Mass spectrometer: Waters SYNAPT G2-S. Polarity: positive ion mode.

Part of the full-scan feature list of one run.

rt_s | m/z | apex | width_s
723 | 285.290 | 2.6e2 | 3
723 | 540.451 | 2.6e2 | 2
723 | 205.086 | 2.5e2 | 2
723 | 371.163 | 2.3e2 | 2
724 | 443.204 | 3.3e2 | 2
724 | 615.496 | 2.4e2 | 3
724 | 364.317 | 4.2e2 | 3
724 | 383.282 | 2.8e2 | 1
724 | 419.318 | 2.4e2 | 3
724 | 372.346 | 3.2e2 | 2
724 | 321.240 | 2.5e2 | 6
724 | 322.309 | 2.4e2 | 2
724 | 504.208 | 2.3e2 | 7
724 | 183.194 | 2.2e2 | 1
724 | 379.306 | 3.6e2 | 9
724 | 496.425 | 2.8e2 | 2
724 | 444.334 | 3.1e2 | 6
724 | 386.181 | 2.7e2 | 1
724 | 413.294 | 2.7e2 | 3
724 | 369.352 | 2.6e2 | 4
725 | 644.495 | 4.7e2 | 3
725 | 1020.367 | 3.6e2 | 1
725 | 360.362 | 2.8e2 | 4
725 | 443.209 | 2.3e2 | 2
725 | 1035.388 | 3.3e2 | 11
725 | 611.359 | 2.8e2 | 7
725 | 522.597 | 2.7e2 | 8
725 | 937.574 | 4.0e2 | 4
725 | 271.154 | 3.3e2 | 1
725 | 430.327 | 2.9e2 | 4
726 | 557.447 | 3.0e2 | 4
726 | 611.348 | 2.9e2 | 5
726 | 628.381 | 2.8e2 | 9
726 | 282.281 | 2.6e2 | 3
726 | 941.709 | 2.2e2 | 2
726 | 487.233 | 4.5e2 | 3
726 | 384.562 | 4.1e2 | 4
726 | 457.316 | 4.0e2 | 2
726 | 361.235 | 3.7e2 | 3
726 | 672.409 | 3.3e2 | 5
726 | 279.232 | 3.2e2 | 9
726 | 447.355 | 3.1e2 | 3
726 | 441.297 | 2.8e2 | 11
726 | 285.334 | 2.8e2 | 3
726 | 605.428 | 2.3e2 | 5
726 | 893.552 | 4.6e2 | 2
726 | 457.300 | 4.3e2 | 3
726 | 601.473 | 3.3e2 | 15
726 | 608.571 | 2.8e2 | 9
726 | 449.284 | 2.3e2 | 4
726 | 383.285 | 2.1e2 | 2
726 | 329.313 | 3.4e2 | 3
726 | 575.503 | 3.1e2 | 4
726 | 768.128 | 2.4e2 | 7
726 | 980.594 | 2.4e2 | 7
726 | 413.266 | 2.2e2 | 10
726 | 688.522 | 3.1e2 | 3
726 | 766.653 | 2.6e2 | 3
726 | 583.323 | 2.4e2 | 1
727 | 567.333 | 4.3e2 | 3
727 | 428.038 | 4.0e2 | 7
727 | 98.985 | 3.7e2 | 3
727 | 459.180 | 3.2e2 | 2
727 | 425.373 | 3.1e2 | 3
727 | 380.338 | 2.9e2 | 7
727 | 136.063 | 2.7e2 | 2
727 | 335.281 | 2.6e2 | 7
727 | 372.346 | 2.2e2 | 2
727 | 383.278 | 2.2e2 | 2
727 | 848.503 | 3.3e2 | 1
727 | 187.146 | 2.8e2 | 10
727 | 391.339 | 2.6e2 | 2
727 | 909.714 | 2.1e2 | 11
727 | 258.278 | 3.8e2 | 4
727 | 430.321 | 3.5e2 | 7
727 | 350.254 | 3.5e2 | 7
727 | 911.730 | 3.3e2 | 4
727 | 716.439 | 2.6e2 | 7
727 | 927.697 | 2.3e2 | 8
727 | 343.296 | 4.1e2 | 2
727 | 194.118 | 3.0e2 | 2
727 | 401.267 | 2.7e2 | 5
727 | 540.444 | 2.4e2 | 1
728 | 409.284 | 3.4e2 | 3
728 | 457.315 | 2.7e2 | 3
728 | 523.305 | 4.2e2 | 5
728 | 383.183 | 3.5e2 | 4
728 | 333.335 | 3.3e2 | 2
728 | 604.601 | 3.3e2 | 7
728 | 341.091 | 3.1e2 | 3
728 | 595.319 | 2.3e2 | 8
728 | 849.509 | 4.1e2 | 4
728 | 384.567 | 3.9e2 | 2
728 | 452.394 | 3.7e2 | 4
728 | 600.474 | 3.2e2 | 3
728 | 760.453 | 2.4e2 | 5
728 | 365.267 | 2.2e2 | 3
728 | 925.707 | 2.4e2 | 3
728 | 794.691 | 2.3e2 | 5
728 | 393.310 | 4.2e2 | 8
728 | 425.367 | 3.1e2 | 3
728 | 195.124 | 2.5e2 | 8
728 | 59.060 | 2.3e2 | 4
729 | 621.333 | 4.8e2 | 5
729 | 910.721 | 3.2e2 | 3
729 | 620.313 | 2.4e2 | 2
729 | 956.738 | 2.3e2 | 6
730 | 496.423 | 3.1e2 | 4
730 | 139.123 | 2.2e2 | 3
730 | 384.563 | 2.5e2 | 3
731 | 510.681 | 2.6e2 | 4
731 | 611.351 | 3.8e2 | 6
731 | 489.315 | 2.8e2 | 2
731 | 531.257 | 4.3e2 | 4
731 | 435.371 | 2.1e2 | 1
732 | 381.250 | 4.3e2 | 5
732 | 329.317 | 3.9e2 | 6
732 | 440.359 | 2.4e2 | 6
732 | 912.729 | 2.2e2 | 5
732 | 341.096 | 2.3e2 | 2
732 | 241.236 | 2.2e2 | 2
732 | 603.327 | 4.7e2 | 3
732 | 453.283 | 4.4e2 | 4
732 | 399.357 | 3.6e2 | 8
732 | 583.320 | 2.2e2 | 8
732 | 321.238 | 2.4e2 | 3
733 | 620.307 | 2.8e2 | 1
733 | 327.233 | 2.4e2 | 2
733 | 469.396 | 2.3e2 | 8
733 | 444.332 | 3.2e2 | 4
733 | 584.470 | 2.5e2 | 3
733 | 600.510 | 2.3e2 | 2
733 | 849.523 | 4.9e2 | 1
733 | 417.337 | 4.8e2 | 4
733 | 422.346 | 2.8e2 | 2
733 | 199.074 | 2.6e2 | 3
733 | 540.447 | 2.5e2 | 7
733 | 635.281 | 2.2e2 | 2
733 | 399.324 | 3.5e2 | 5
733 | 632.626 | 3.2e2 | 4
733 | 437.310 | 2.6e2 | 2
733 | 425.371 | 2.4e2 | 2
733 | 576.286 | 2.2e2 | 3
734 | 296.295 | 4.7e2 | 9
734 | 1035.382 | 4.2e2 | 3
734 | 403.319 | 2.7e2 | 2
734 | 618.618 | 3.2e2 | 9
734 | 622.796 | 2.3e2 | 3
734 | 457.294 | 4.6e2 | 2
734 | 399.362 | 3.6e2 | 2
734 | 575.496 | 3.1e2 | 3
734 | 384.567 | 2.8e2 | 2
734 | 469.389 | 3.4e2 | 3
734 | 663.337 | 3.0e2 | 7
734 | 421.347 | 2.6e2 | 2
734 | 384.563 | 2.3e2 | 3
734 | 285.243 | 2.3e2 | 1
734 | 567.322 | 3.5e2 | 3
734 | 1034.396 | 2.9e2 | 2
734 | 366.139 | 2.8e2 | 10
735 | 603.321 | 4.7e2 | 6
735 | 980.595 | 4.6e2 | 2
735 | 417.338 | 4.6e2 | 3
735 | 925.683 | 3.1e2 | 2
735 | 428.038 | 2.4e2 | 1
735 | 622.792 | 2.2e2 | 2
735 | 313.275 | 3.0e2 | 3
735 | 205.086 | 2.8e2 | 2
735 | 488.359 | 2.6e2 | 4
735 | 496.420 | 2.2e2 | 4
735 | 619.303 | 4.0e2 | 3
735 | 229.081 | 3.6e2 | 2
735 | 607.557 | 3.3e2 | 1
735 | 441.297 | 3.2e2 | 4
735 | 621.329 | 3.2e2 | 2
735 | 644.498 | 2.9e2 | 2
736 | 321.244 | 2.1e2 | 2
736 | 385.291 | 3.7e2 | 5
736 | 645.328 | 3.0e2 | 3
736 | 341.092 | 3.0e2 | 3
736 | 928.716 | 2.8e2 | 5
736 | 599.494 | 2.7e2 | 2
736 | 615.496 | 2.6e2 | 6
736 | 151.097 | 2.5e2 | 4
736 | 913.747 | 2.3e2 | 3
736 | 517.370 | 4.5e2 | 4
736 | 301.139 | 4.0e2 | 3
736 | 575.504 | 3.9e2 | 5
736 | 618.613 | 3.1e2 | 2
736 | 518.374 | 2.7e2 | 1
736 | 495.389 | 2.5e2 | 5
736 | 603.530 | 2.3e2 | 2
736 | 604.602 | 3.6e2 | 3
736 | 565.308 | 3.1e2 | 2
736 | 761.470 | 2.9e2 | 3
736 | 766.654 | 2.6e2 | 4
736 | 281.248 | 2.5e2 | 11
736 | 187.145 | 2.4e2 | 2
736 | 279.281 | 2.2e2 | 4
736 | 1159.820 | 2.1e2 | 1
736 | 663.450 | 4.5e2 | 1
736 | 140.002 | 3.3e2 | 2
736 | 1035.388 | 3.0e2 | 4
736 | 393.304 | 2.9e2 | 1
736 | 912.743 | 2.8e2 | 2
736 | 405.261 | 2.6e2 | 6
736 | 688.521 | 2.6e2 | 6
737 | 457.307 | 4.6e2 | 2
737 | 575.286 | 4.2e2 | 3
737 | 171.149 | 3.4e2 | 2
737 | 1034.366 | 2.9e2 | 2
737 | 285.333 | 2.4e2 | 3
737 | 258.278 | 4.7e2 | 5
737 | 351.098 | 3.5e2 | 6
737 | 425.369 | 3.0e2 | 4
737 | 453.280 | 2.9e2 | 4
737 | 393.310 | 4.5e2 | 5
737 | 929.747 | 2.5e2 | 2
737 | 663.457 | 2.5e2 | 3
737 | 192.159 | 2.3e2 | 2
737 | 384.334 | 2.6e2 | 7
737 | 627.328 | 2.5e2 | 3
737 | 175.133 | 2.3e2 | 2
737 | 139.123 | 3.3e2 | 3
737 | 716.436 | 2.3e2 | 3
738 | 600.467 | 4.9e2 | 5
738 | 849.524 | 3.1e2 | 4
738 | 589.483 | 2.3e2 | 2
738 | 956.734 | 2.2e2 | 2
738 | 644.498 | 3.4e2 | 3
738 | 151.040 | 2.6e2 | 2
738 | 285.339 | 4.1e2 | 2
738 | 605.422 | 3.8e2 | 1
738 | 399.359 | 2.9e2 | 2
738 | 815.601 | 2.6e2 | 1
738 | 366.140 | 2.3e2 | 2
738 | 688.156 | 2.3e2 | 2
738 | 557.443 | 3.7e2 | 2
738 | 294.242 | 2.7e2 | 2
738 | 393.304 | 2.6e2 | 2
738 | 664.460 | 2.2e2 | 9
738 | 285.242 | 2.2e2 | 5
739 | 437.315 | 4.6e2 | 1
739 | 760.463 | 3.6e2 | 6
739 | 567.326 | 2.7e2 | 2
739 | 768.121 | 2.4e2 | 3
739 | 195.122 | 2.4e2 | 2
739 | 883.696 | 2.4e2 | 6
739 | 513.420 | 2.3e2 | 5
739 | 644.490 | 3.6e2 | 3
739 | 445.221 | 2.3e2 | 2
739 | 532.382 | 2.2e2 | 3
739 | 942.722 | 2.7e2 | 2
739 | 241.236 | 2.2e2 | 2
739 | 210.187 | 2.2e2 | 2
739 | 443.334 | 2.1e2 | 1
739 | 421.228 | 3.8e2 | 2
739 | 583.321 | 3.8e2 | 3
739 | 522.598 | 3.7e2 | 4
739 | 526.313 | 2.8e2 | 4
739 | 927.693 | 2.4e2 | 4
739 | 280.264 | 2.4e2 | 3
739 | 151.096 | 2.3e2 | 3
739 | 633.638 | 2.3e2 | 8
739 | 391.341 | 2.1e2 | 2
739 | 369.351 | 2.1e2 | 4
739 | 849.516 | 4.7e2 | 9
739 | 381.252 | 3.6e2 | 2
739 | 794.695 | 3.3e2 | 2
739 | 805.491 | 3.3e2 | 2
739 | 419.314 | 2.5e2 | 4
740 | 325.214 | 3.1e2 | 3
740 | 577.306 | 2.5e2 | 3
740 | 451.361 | 2.4e2 | 2
740 | 928.728 | 2.3e2 | 2
740 | 258.279 | 3.5e2 | 5
740 | 941.700 | 3.4e2 | 3
740 | 371.328 | 3.1e2 | 2
740 | 384.563 | 3.1e2 | 3
740 | 911.742 | 3.1e2 | 5
740 | 482.406 | 2.8e2 | 12
740 | 405.260 | 2.8e2 | 3
740 | 409.283 | 2.6e2 | 7
740 | 792.665 | 2.6e2 | 3
740 | 956.733 | 2.3e2 | 3
740 | 467.376 | 2.2e2 | 3
740 | 780.666 | 2.2e2 | 2
740 | 1020.367 | 3.1e2 | 2
740 | 936.568 | 2.9e2 | 3
740 | 618.621 | 2.7e2 | 4
740 | 469.390 | 2.2e2 | 3
741 | 488.360 | 2.4e2 | 6
741 | 663.336 | 2.6e2 | 3
741 | 435.367 | 2.2e2 | 5
741 | 279.231 | 4.0e2 | 4
741 | 419.317 | 2.5e2 | 8
741 | 523.600 | 2.4e2 | 2
741 | 913.746 | 2.2e2 | 3
741 | 313.275 | 2.2e2 | 3
741 | 600.505 | 3.9e2 | 6
741 | 928.711 | 2.7e2 | 3
741 | 603.535 | 2.4e2 | 2
741 | 194.117 | 2.4e2 | 5
741 | 584.472 | 2.2e2 | 5
742 | 927.730 | 2.7e2 | 4
742 | 956.749 | 2.6e2 | 5
742 | 622.792 | 3.7e2 | 5
742 | 341.094 | 3.7e2 | 3
742 | 187.144 | 2.9e2 | 4
742 | 600.465 | 4.6e2 | 3
742 | 702.497 | 4.5e2 | 5
742 | 746.527 | 3.9e2 | 6
742 | 1034.377 | 3.6e2 | 5
742 | 453.280 | 3.3e2 | 4
742 | 630.618 | 3.1e2 | 7
742 | 421.350 | 2.5e2 | 4
742 | 457.304 | 3.5e2 | 3
743 | 124.087 | 4.1e2 | 4
743 | 941.703 | 2.6e2 | 5
743 | 443.335 | 2.2e2 | 5
745 | 91.055 | 3.0e2 | 6
745 | 618.615 | 3.0e2 | 6
745 | 848.523 | 3.5e2 | 5
745 | 369.353 | 3.1e2 | 4
745 | 89.060 | 3.1e2 | 3
745 | 350.256 | 2.7e2 | 4
745 | 457.297 | 3.4e2 | 4
745 | 913.752 | 3.2e2 | 4
745 | 195.122 | 2.7e2 | 4
745 | 614.447 | 4.7e2 | 4
745 | 133.087 | 2.1e2 | 2
745 | 910.722 | 4.1e2 | 6
745 | 615.497 | 3.6e2 | 5
746 | 570.457 | 3.6e2 | 4
746 | 337.275 | 2.6e2 | 5
746 | 384.337 | 2.3e2 | 2
746 | 631.470 | 2.2e2 | 2
746 | 343.296 | 3.3e2 | 3
746 | 488.355 | 2.4e2 | 2
746 | 440.359 | 2.1e2 | 4
746 | 415.320 | 3.5e2 | 10
746 | 381.254 | 3.2e2 | 6
746 | 325.213 | 2.9e2 | 7
746 | 795.692 | 2.2e2 | 1
746 | 325.269 | 4.0e2 | 5
746 | 329.317 | 3.5e2 | 4
746 | 627.324 | 3.1e2 | 4
746 | 1034.391 | 3.1e2 | 2
746 | 351.099 | 2.6e2 | 8
746 | 421.335 | 2.5e2 | 3
746 | 702.509 | 2.4e2 | 2
746 | 205.087 | 2.3e2 | 2
746 | 443.335 | 2.3e2 | 3
746 | 322.310 | 2.3e2 | 3
747 | 325.272 | 3.1e2 | 5
747 | 399.326 | 4.4e2 | 4
747 | 199.074 | 3.0e2 | 2
747 | 183.194 | 2.9e2 | 2
747 | 909.703 | 2.9e2 | 1
747 | 854.590 | 2.8e2 | 3
747 | 928.701 | 2.2e2 | 5
747 | 766.651 | 3.8e2 | 3
747 | 365.139 | 2.8e2 | 2
747 | 658.510 | 2.8e2 | 3
747 | 437.205 | 2.8e2 | 2
747 | 942.702 | 2.5e2 | 1
747 | 453.283 | 2.3e2 | 8
747 | 576.509 | 2.2e2 | 5
747 | 372.347 | 3.6e2 | 4
747 | 967.720 | 2.8e2 | 4
747 | 385.296 | 2.6e2 | 2
747 | 811.559 | 2.3e2 | 3
747 | 379.302 | 2.3e2 | 4
748 | 341.305 | 4.3e2 | 4
748 | 746.529 | 2.8e2 | 2
748 | 151.039 | 2.7e2 | 1
748 | 590.488 | 2.3e2 | 2
748 | 583.326 | 2.3e2 | 2
748 | 601.511 | 3.5e2 | 2
748 | 925.681 | 2.9e2 | 5
748 | 928.725 | 2.6e2 | 5
748 | 797.629 | 2.5e2 | 2
748 | 658.470 | 2.4e2 | 2
748 | 815.555 | 2.4e2 | 2
748 | 892.542 | 2.4e2 | 5
748 | 633.643 | 2.2e2 | 2
748 | 381.254 | 4.2e2 | 2
748 | 285.335 | 4.1e2 | 4
748 | 663.460 | 3.9e2 | 2
748 | 622.794 | 3.4e2 | 3
748 | 405.262 | 3.0e2 | 7
748 | 943.710 | 2.4e2 | 2
748 | 899.684 | 2.3e2 | 3
748 | 955.716 | 2.3e2 | 5
748 | 794.683 | 4.2e2 | 3
748 | 570.421 | 4.1e2 | 2
748 | 767.659 | 2.7e2 | 10
748 | 488.359 | 2.4e2 | 5
748 | 833.553 | 2.3e2 | 3
748 | 281.247 | 2.2e2 | 1
